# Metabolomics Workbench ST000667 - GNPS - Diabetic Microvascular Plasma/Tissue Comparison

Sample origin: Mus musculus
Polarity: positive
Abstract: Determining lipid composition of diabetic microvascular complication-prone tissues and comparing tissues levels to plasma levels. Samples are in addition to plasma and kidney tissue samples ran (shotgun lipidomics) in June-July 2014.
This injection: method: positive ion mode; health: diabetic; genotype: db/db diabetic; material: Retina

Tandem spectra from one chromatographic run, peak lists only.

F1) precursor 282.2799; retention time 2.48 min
strong (>30%): 282.2767 180.9778 195.0329
medium (5-30%): 162.0152 116.9662 265.2510 184.1711 59.0522 198.9861 265.2228 95.0819 159.0335 155.1034 142.1220 247.1676 221.9901 121.1019
weak (<5%): 176.0546 81.0724 131.0703 264.2550 97.1031

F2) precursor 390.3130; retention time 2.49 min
strong (>30%): 336.3248 390.3143 195.0354 319.3014 196.0395
medium (5-30%): 116.9685 301.2880 372.0527 354.3359 181.1631 117.9716 95.0866 372.2951 372.3192
weak (<5%): 97.1034 123.1149 81.0698 161.1317 121.1028 147.1153 83.0868 134.9794

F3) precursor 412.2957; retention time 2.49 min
strong (>30%): 376.3199 412.2960
medium (5-30%): 218.0237 59.0632 217.0143
weak (<5%): 250.9919 232.9859 217.0241 395.2469 352.0390 311.0153

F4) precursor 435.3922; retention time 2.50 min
strong (>30%): 435.3945
medium (5-30%): 362.3037 314.9838 374.9533 195.0376 375.0064 217.0168 332.9989 123.1164
weak (<5%): 59.0622 332.9880 326.3742 296.2663 237.0751 392.9886 334.3040 296.2475 218.1441

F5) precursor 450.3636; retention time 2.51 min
strong (>30%): 195.0352 450.3626 59.0626
medium (5-30%): 116.9681 432.8913 433.2142
weak (<5%): 298.9427 389.9031 83.0515 134.9736 271.9989 134.9809 415.2336 239.9653

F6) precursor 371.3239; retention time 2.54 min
strong (>30%): 59.0627 195.0374 371.3232 116.9694 329.0077
medium (5-30%): 268.9489 310.9972 354.3327 208.8810 353.0451 123.1171 184.8517 293.0045 311.2581
weak (<5%): 311.0170 250.9966 182.8411 129.0538 204.9787 295.0099 337.3130 336.3055

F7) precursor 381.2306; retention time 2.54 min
strong (>30%): 321.2085
medium (5-30%): 339.2179 172.9446 260.9573 239.0025
weak (<5%): 195.0367 240.9864 200.9691 260.9806 278.9730 381.2264 295.0111 320.9991 259.0031 278.9945 346.2751 214.9541 301.0020 301.0509 116.9674 262.9763 261.0346

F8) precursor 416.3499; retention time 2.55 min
strong (>30%): 399.2527
medium (5-30%): 59.0636 399.3453 299.1613 416.3476 399.2039 371.2158 199.0757
weak (<5%): 149.0229 199.0697 101.0979 313.2118 59.8898 143.0113 55.0621 129.0648

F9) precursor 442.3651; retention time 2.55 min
strong (>30%): 322.2131 442.3626 340.2201 59.0638 321.2052
medium (5-30%): 382.2356 407.2603 327.3012 425.3047 382.0577
weak (<5%): 339.2157 299.9586 277.8784 339.2319 322.2360 98.9827 56.9702 98.9721 195.0401

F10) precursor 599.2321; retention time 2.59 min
strong (>30%): 557.1851
medium (5-30%): 599.2277 226.9888 479.1333 119.0891
weak (<5%): 395.2285 459.1880 361.0594 557.2440 476.9163 441.2084 439.1053 538.9367 527.1852 372.9527 281.1024

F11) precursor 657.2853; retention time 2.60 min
strong (>30%): 657.2817 640.3148 584.2505
medium (5-30%): 639.3032 583.2394 59.0630 637.3212 639.3430 637.2756 527.1772
weak (<5%): 637.3010 581.2454 599.2258 583.2600 508.9720 394.0944 393.0864 582.2485 584.2935 526.1957 581.2347 469.1245

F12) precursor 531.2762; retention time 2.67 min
strong (>30%): 531.2765
medium (5-30%): 119.0871 133.0630 397.2018
weak (<5%): 279.0905 469.0111 410.9719 401.2000 307.1173 406.8922 59.0612 486.9932 472.2841 408.9031

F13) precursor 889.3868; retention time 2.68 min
strong (>30%): 253.0905 195.0347 695.3586 889.3915
medium (5-30%): 59.0628
weak (<5%): 831.3599 638.3142

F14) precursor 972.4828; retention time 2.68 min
strong (>30%): 637.3054
medium (5-30%): 654.3342 972.4800 581.2412
weak (<5%): 525.1822

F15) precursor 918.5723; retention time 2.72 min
strong (>30%): 637.3063 918.5770 581.2424
medium (5-30%): 901.3627 883.3447 525.1812 282.2814
weak (<5%): 393.1019 337.0253

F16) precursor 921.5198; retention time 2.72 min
strong (>30%): 285.2221 921.5173
medium (5-30%): 161.0974 904.3771 175.1486 267.2083 193.1593
weak (<5%): 177.1628 211.1469 877.2697 640.3223 215.1810 835.3094 145.0999 904.4235 197.1323 119.0847 123.1173 637.3010 133.0993 121.1003 189.1279

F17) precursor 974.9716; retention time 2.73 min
strong (>30%): 637.3047 659.2906 974.9614
medium (5-30%): 654.3299 638.3141 581.2665 581.2299 656.3660 640.3091
weak (<5%): 966.4649 966.4238 943.8003 639.3242 583.2542 655.3225 850.9348 830.8936 790.8926 639.2885 582.2593

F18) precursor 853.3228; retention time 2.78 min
strong (>30%): 853.3179 659.2891
medium (5-30%): 217.0176
weak (<5%): 729.1343 793.3304 735.2828 753.2769 217.1057

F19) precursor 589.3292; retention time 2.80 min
strong (>30%): 589.3344
medium (5-30%): 59.0628 395.0670 201.0467
weak (<5%): 464.9459 545.1306 467.2173 195.0360 395.0802 219.0497

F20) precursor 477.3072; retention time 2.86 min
strong (>30%): 477.3105 59.0621
medium (5-30%): 195.0364 404.3521 416.9868 417.0470 294.9592 338.3028 414.9576 374.9109 435.1564 417.1416 256.9625
weak (<5%): 310.9163 283.1202 356.9240 312.9228 403.2225 442.3365 354.9320 460.3304 416.9612

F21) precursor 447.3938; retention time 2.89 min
strong (>30%): 447.3960 195.0359 253.0899
medium (5-30%): 374.3061 371.0602 116.9675 123.1165 389.0654 59.0642 308.2626 280.9626 298.9688
weak (<5%): 343.0118 254.9832 316.9905 387.0293 324.9513 346.3079 361.0095 239.0081 212.9361 356.2961

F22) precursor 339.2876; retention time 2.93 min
strong (>30%): 158.9952 98.9758 219.0176 256.9650 177.0053 339.2921 279.0773
medium (5-30%): 219.0532 279.2297 278.9234 279.0397 59.0661 174.9384 227.0920 278.9345 297.0073 180.9751 177.0446 190.9610 321.2755 159.0317 278.9648

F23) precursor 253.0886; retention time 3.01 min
strong (>30%): 195.0356 116.9682 59.0631
medium (5-30%): 253.0884 134.9785
weak (<5%): 88.9370 114.9531 152.9874

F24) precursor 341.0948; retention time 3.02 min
strong (>30%): 341.0958
medium (5-30%): 229.0476 214.9615 98.9773 152.0634 239.0384 152.0535
weak (<5%): 158.9980 158.9067 247.0624 59.0619 280.9432 251.0526

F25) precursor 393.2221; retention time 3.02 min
strong (>30%): 298.1450 376.2585
medium (5-30%): 376.1856 119.0858 149.0199 235.1153 280.1341
weak (<5%): 195.0368 123.1162 220.1112 329.9257 167.0778 167.0316 289.9417 248.1114 91.0563 124.1234 244.9352

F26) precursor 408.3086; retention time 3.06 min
strong (>30%): 250.1773 408.3083 221.1743 266.1725
medium (5-30%): 362.3014 406.2925 81.0197 206.1512 178.1198 220.1672 164.1055 94.0278 150.0885 248.1630 192.1371 222.1837
weak (<5%): 149.0242 236.1616 249.1674 195.1239 278.2093 136.0716

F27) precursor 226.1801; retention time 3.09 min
strong (>30%): 226.1783 173.1319 209.1530
medium (5-30%): 81.0704 208.1709 131.0862 95.0857 79.0559 191.1462 107.0870 67.0566 163.1485 93.0694 111.0828 180.1745 147.1180 149.1314 55.0577 83.0860 121.1009 91.0563 105.0695

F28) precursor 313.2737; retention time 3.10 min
strong (>30%): 149.0234 91.0550 253.2156 225.2210 205.0856
medium (5-30%): 217.1940 296.1977 207.0118 235.2034 192.9191
weak (<5%): 69.0708 151.1096 57.0721 119.0881 101.0623 165.1236 183.1010 153.1331 118.0837 71.0518 59.0630

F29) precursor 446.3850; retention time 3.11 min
strong (>30%): 59.0625
medium (5-30%): 59.0683 60.0700 113.0575
weak (<5%): 60.0607

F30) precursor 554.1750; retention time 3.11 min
strong (>30%): 355.0695 371.0966 281.0482 223.0638
medium (5-30%): 537.1435 266.9925 299.0533 209.0074 297.0728 429.0898 519.1516 225.0424 341.0178 207.0240 299.0745
weak (<5%): 73.0483 267.0083

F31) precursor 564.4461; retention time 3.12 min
strong (>30%): 309.2780 564.4430
medium (5-30%): 547.4203 370.3848
weak (<5%): 177.1136 309.3102 375.2390

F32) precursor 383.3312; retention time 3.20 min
strong (>30%): 323.2256 383.3307 341.2367
weak (<5%): 359.2466 309.2135 325.2880 365.3185 59.0624 322.1961 195.0378 98.9791

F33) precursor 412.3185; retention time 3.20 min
strong (>30%): 217.0167 218.0224 352.3124
medium (5-30%): 275.2570 330.2476 412.3177 377.3403 395.2846 351.3051 107.0703 232.9803
weak (<5%): 395.3473 293.0005 100.1098 395.3373 59.0623 131.0647 149.0237 89.0608 328.9972 310.9759 395.2265

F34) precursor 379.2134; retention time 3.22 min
strong (>30%): 123.1180 217.0175 338.2118 149.0232
medium (5-30%): 214.9572 185.0025 124.1208 81.0704

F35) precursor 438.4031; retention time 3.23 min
strong (>30%): 239.1488 421.3586
medium (5-30%): 59.0643 89.0625 149.0197 301.9778 133.0899 421.3455 324.1565 244.1981
weak (<5%): 133.0836 133.1027

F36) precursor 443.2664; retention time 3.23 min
strong (>30%): 323.2256 341.2339 443.2643 383.2515
medium (5-30%): 309.2128 327.2245 359.2443 401.2567 98.9774
weak (<5%): 341.2685 323.1980 309.2400

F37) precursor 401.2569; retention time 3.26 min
strong (>30%): 323.2218 289.0723 323.2404
medium (5-30%): 59.0626 289.0573 149.0256 240.2252 360.2228 341.2268 252.1354

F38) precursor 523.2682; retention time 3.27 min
strong (>30%): 523.2717 238.9994
medium (5-30%): 136.9365 195.0368 239.0192 465.2651 323.2261
weak (<5%): 217.0150

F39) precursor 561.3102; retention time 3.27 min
strong (>30%): 217.0172 561.3060
medium (5-30%): 367.2813
weak (<5%): 195.0309

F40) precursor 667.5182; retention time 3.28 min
strong (>30%): 667.5137 323.2250 607.4988
medium (5-30%): 341.2358 309.2067 327.2248 383.2452
weak (<5%): 625.5120 415.2690 605.5538 625.5291

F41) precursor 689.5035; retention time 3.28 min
strong (>30%): 629.4804
medium (5-30%): 647.4784 689.4948 405.2396 405.2211 345.2204
weak (<5%): 423.2384

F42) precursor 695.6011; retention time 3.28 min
strong (>30%): 351.3070 695.6034
medium (5-30%): 411.0381 217.0180
weak (<5%): 580.5284 350.3033 369.3129 675.5111 329.2415 517.2674

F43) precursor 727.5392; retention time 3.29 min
strong (>30%): 667.5129
medium (5-30%): 443.2662 607.4953 323.2243 309.2111 341.2374 727.5374 383.2449 327.2200
weak (<5%): 685.5051 441.9913 625.5083 401.2467 689.5088 461.2699 685.5368

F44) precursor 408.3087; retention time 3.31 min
strong (>30%): 250.1770 221.1744 408.3063
medium (5-30%): 266.1715 362.3025 81.0200 220.1678 206.1508 178.1205 192.1337 248.1624 94.0266 150.0889 164.1044
weak (<5%): 294.1671 222.1824 249.1706 136.0712 249.2000 149.0245 236.1603 122.0570

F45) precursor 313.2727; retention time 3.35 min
strong (>30%): 149.0239 91.0559 205.0880 253.2162
medium (5-30%): 296.2684 235.2008 65.0385 119.0874 296.1840 81.0730 253.2054 217.2016 83.0879 95.0842 69.0714
weak (<5%): 165.0735 296.2867 151.1470 111.0825 83.0546

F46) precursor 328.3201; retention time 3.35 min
strong (>30%): 328.3161
medium (5-30%): 252.0609 62.0617 117.0723
weak (<5%): 91.0554 75.0226 293.2071 163.0804 59.0609

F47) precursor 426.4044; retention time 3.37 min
strong (>30%): 426.4016 59.0627
medium (5-30%): 409.3301 238.1565 101.0624 239.1402 409.3652 100.1084

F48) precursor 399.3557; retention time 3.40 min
strong (>30%): 199.0711 299.1608 59.0624 338.9671 256.9632 274.9748
medium (5-30%): 381.3107 362.8040 217.0168 279.0573 123.1149 356.9845 59.0724 339.0380 297.1800 143.0127 57.0730 101.0942 321.2824 299.1887 276.9500 135.0808

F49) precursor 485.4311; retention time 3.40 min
strong (>30%): 412.2662 356.2046 324.2315 175.0233 468.3277
medium (5-30%): 411.2775 100.1104 302.9597 231.0860 316.9950 426.3086 176.0190 296.9878 468.2093 468.3537 233.0279 195.0312 323.2332 59.0630 236.1655 425.1729 381.0368

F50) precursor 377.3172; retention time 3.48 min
strong (>30%): 256.9642 377.3179 274.9773
medium (5-30%): 316.9839 123.1168 214.9573 335.0019 98.9774 317.0236
weak (<5%): 340.7671 81.0720 292.9852 196.9178 272.9523 195.0335 260.0549 256.9039 149.0248 256.1569

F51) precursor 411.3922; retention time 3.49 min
strong (>30%): 217.0185 411.3916
medium (5-30%): 150.0266 394.2366 149.0228 232.9824 256.2619
weak (<5%): 59.0624 217.1062 351.0396 293.0045 377.3535 290.9569 394.3681 175.0199 353.2881 351.0634 195.0361 140.1094 396.3583 377.3287 74.0625

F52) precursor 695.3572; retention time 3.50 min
strong (>30%): 579.5444 59.0637 695.3497
medium (5-30%): 574.9194 533.4579

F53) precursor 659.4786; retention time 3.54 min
strong (>30%): 659.4799
medium (5-30%): 650.9709 133.0885 460.2875 195.0350 597.1218 175.0906
weak (<5%): 495.2453 535.1401 463.3903 642.4523 642.2224 615.1600 597.2167 177.1189 465.2629 459.2934 624.4975 599.0919 579.2213 537.1293 519.2515

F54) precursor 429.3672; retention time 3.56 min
strong (>30%): 59.0620 371.0651
medium (5-30%): 195.0335 309.0515
weak (<5%): 306.9585

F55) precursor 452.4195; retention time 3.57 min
strong (>30%): 452.4205 239.1486
medium (5-30%): 59.0629 435.3690
weak (<5%): 89.0599 434.8692 133.0892 434.3558 392.2386 214.9570 177.1060 149.0231 435.3403 258.2822

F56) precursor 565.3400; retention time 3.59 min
strong (>30%): 371.0540 195.0365
medium (5-30%): 329.0103 565.3454 268.9407 116.9680
weak (<5%): 295.0041 442.9471 353.0428 310.9860 416.9691

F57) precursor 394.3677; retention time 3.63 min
strong (>30%): 377.3371 394.3642 195.1229 377.2599
medium (5-30%): 311.0185 232.9824 293.0074 89.0612 359.3265 331.3348 334.0270 376.3559 149.0257 250.9931
weak (<5%): 229.9347 359.2878 133.0909 292.9959 349.3477 81.0712 151.0959 59.0627

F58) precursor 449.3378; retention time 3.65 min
strong (>30%): 449.3386 59.0630
medium (5-30%): 282.9586 195.0381 414.1807 254.9979 386.9385 404.9568 362.9099 171.1337 431.8881 216.9338 238.9534 372.2762 362.9463 324.9508 194.9600
weak (<5%): 212.9353 116.9662 406.9914 370.9716 300.9362

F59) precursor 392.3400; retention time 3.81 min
strong (>30%): 392.3396
medium (5-30%): 149.0229 375.3468 123.1171 150.0260 271.9382
weak (<5%): 151.0977 81.0717 331.9901 167.0362 89.0617 289.9434 57.0742 133.0828 59.0647 355.7813 168.0389 280.1643 167.0293 69.0720 98.9780 121.0282

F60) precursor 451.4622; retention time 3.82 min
strong (>30%): 451.4605
medium (5-30%): 348.3204 434.3918 347.3152 378.3747 151.0950
weak (<5%): 59.0628 312.3258 89.0617 84.0792 123.1188 434.4375 58.0705 152.1026 330.9442 195.0363 85.1051 133.0897 123.1341

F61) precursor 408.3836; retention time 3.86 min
strong (>30%): 149.0231 408.3834 391.3516 391.2849
medium (5-30%): 195.1238 167.0323 279.1657 390.3673
weak (<5%): 81.0709 279.1494 133.0851 113.1330 95.0849 137.1316 109.1036 67.0611 261.1481 250.1787 348.0045 123.1166 373.3416 345.3464

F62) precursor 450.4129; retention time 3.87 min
strong (>30%): 347.3156 450.4104 59.0636 433.3833
medium (5-30%): 151.0957 329.2938 133.0861 281.0567 341.0760 390.2377 60.0645 433.4020 389.9514 343.0620 89.0613 114.0913 341.0522 390.2503 300.9764
weak (<5%): 147.0619 252.9881 415.3819

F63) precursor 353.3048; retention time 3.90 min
strong (>30%): 336.3263 319.2998
medium (5-30%): 301.2897 95.0868 81.0711
weak (<5%): 83.0874 69.0718 109.1021 123.1173 121.1022 67.0563 135.1165 137.1318 55.0571 149.1320 133.1013 97.1017 147.1163 254.2474 161.1311 175.1478 240.2325
